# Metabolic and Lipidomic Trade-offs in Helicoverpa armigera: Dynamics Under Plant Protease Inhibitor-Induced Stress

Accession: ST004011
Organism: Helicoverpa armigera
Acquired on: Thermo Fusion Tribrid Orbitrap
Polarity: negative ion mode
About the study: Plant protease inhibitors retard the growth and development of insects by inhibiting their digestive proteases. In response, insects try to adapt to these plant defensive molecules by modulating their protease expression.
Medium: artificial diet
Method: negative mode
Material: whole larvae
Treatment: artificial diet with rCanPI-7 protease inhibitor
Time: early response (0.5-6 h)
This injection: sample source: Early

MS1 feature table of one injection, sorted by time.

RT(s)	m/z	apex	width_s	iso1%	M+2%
89	585.1888	4.3e4	14	26	-
89	272.0360	4.0e4	11	-	-
89	391.2257	2.5e4	18	32	-
89	525.3350	2.2e4	25	-	-
89	601.1627	2.1e4	14	-	-
89	301.2385	1.8e4	14	-	-
89	669.1503	1.8e4	12	-	-
89	737.1376	1.5e4	9	-	-
89	683.5106	1.3e4	9	-	-
89	455.2419	1.3e4	11	-	-
89	270.7791	1.2e4	48	-	-
89	502.2579	1.2e4	11	-	-
89	721.1642	1.1e4	12	-	-
89	451.2703	1.1e4	7	-	-
89	394.2964	9.7e3	9	-	-
90	431.2652	9.1e4	14	-	-
90	405.2414	8.4e4	12	25	30
90	641.4644	4.6e4	28	42	12
90	516.2735	3.0e4	14	24	-
90	579.1720	1.8e4	16	-	-
90	432.2605	1.7e4	14	-	-
90	514.8938	1.6e4	9	-	-
90	506.2520	1.3e4	16	-	-
90	465.3224	1.3e4	57	-	-
90	450.2630	1.1e4	12	-	-
90	530.8673	1.0e4	7	-	-
92	317.2120	9.3e4	11	18	-
92	275.1688	7.1e4	14	15	-
92	448.2473	6.8e4	12	18	-
92	582.3421	6.1e4	12	28	-
92	413.2546	5.8e4	12	22	-
92	316.9474	5.4e4	14	-	-
92	386.2914	5.0e4	12	22	-
92	248.9606	3.9e4	12	-	-
92	403.2259	3.9e4	12	-	-
92	384.9354	3.4e4	11	-	-
92	378.9186	3.3e4	14	-	-
92	452.9230	2.8e4	14	-	-
92	394.8912	2.3e4	12	-	-
92	468.8968	2.1e4	11	-	-
92	310.9319	2.0e4	11	-	-
92	446.9063	1.9e4	9	-	-
92	516.2349	1.9e4	12	-	-
92	400.9094	1.8e4	11	-	-
92	376.2625	1.8e4	12	-	-
92	242.9436	1.7e4	14	-	-
92	520.9103	1.7e4	9	-	-
92	536.8844	1.6e4	9	-	-
92	421.2371	1.5e4	11	-	-
92	268.7792	1.3e4	87	-	-
92	604.2875	1.2e4	11	-	-
92	260.8737	1.2e4	34	-	-
92	326.9038	1.1e4	34	-	-
92	462.8796	1.1e4	32	-	-
92	584.2221	1.0e4	7	-	-
92	322.9140	9.6e3	7	-	-
92	306.9194	9.6e3	9	-	-
92	604.8718	9.5e3	7	-	-
92	582.8812	9.3e3	7	-	-
94	619.2897	7.4e4	18	37	11
94	493.2900	5.5e4	11	-	-
94	256.1920	3.1e4	12	-	-
94	275.2019	2.0e4	14	-	-
94	323.1687	1.7e4	18	-	-
94	361.1999	1.6e4	7	-	-
94	469.3179	1.5e4	41	-	-
94	481.3175	1.1e4	35	-	-
94	362.9412	9.7e3	7	-	-
94	268.2001	9.6e3	21	-	-
94	430.2448	9.6e3	12	-	-
96	799.2523	8.3e4	7	31	-
96	679.2510	4.5e4	11	-	-
96	431.2207	4.4e4	12	-	-
96	379.1564	4.3e4	27	18	-
96	653.2487	3.2e4	11	-	-
96	747.2389	3.0e4	11	-	-
96	815.2262	2.8e4	7	-	-
96	725.2481	2.6e4	12	-	-
96	427.3179	2.2e4	18	-	-
96	447.1438	1.3e4	18	-	-
96	637.3239	1.0e4	21	-	-
99	269.2124	8.7e4	30	15	-
99	1191.5855	5.8e4	11	60	19
99	1138.5474	4.7e4	14	52	28
99	1160.5295	4.6e4	12	52	-
99	544.2685	3.5e4	18	22	-
99	461.2794	3.3e4	11	-	-
99	625.4148	3.3e4	11	-	-
99	557.2737	2.1e4	21	-	-
99	481.2572	1.8e4	12	-	-
99	599.2995	1.8e4	21	-	-
101	558.2249	7.8e4	19	-	-
101	1042.5488	5.1e4	14	29	-
101	1092.5425	4.3e4	14	62	25
101	433.2364	3.8e4	14	-	-
101	488.2981	3.5e4	11	-	-
101	737.4796	2.6e4	11	-	-
101	907.4658	2.2e4	12	-	-
101	445.2366	1.9e4	12	-	-
101	574.1880	1.9e4	14	-	-
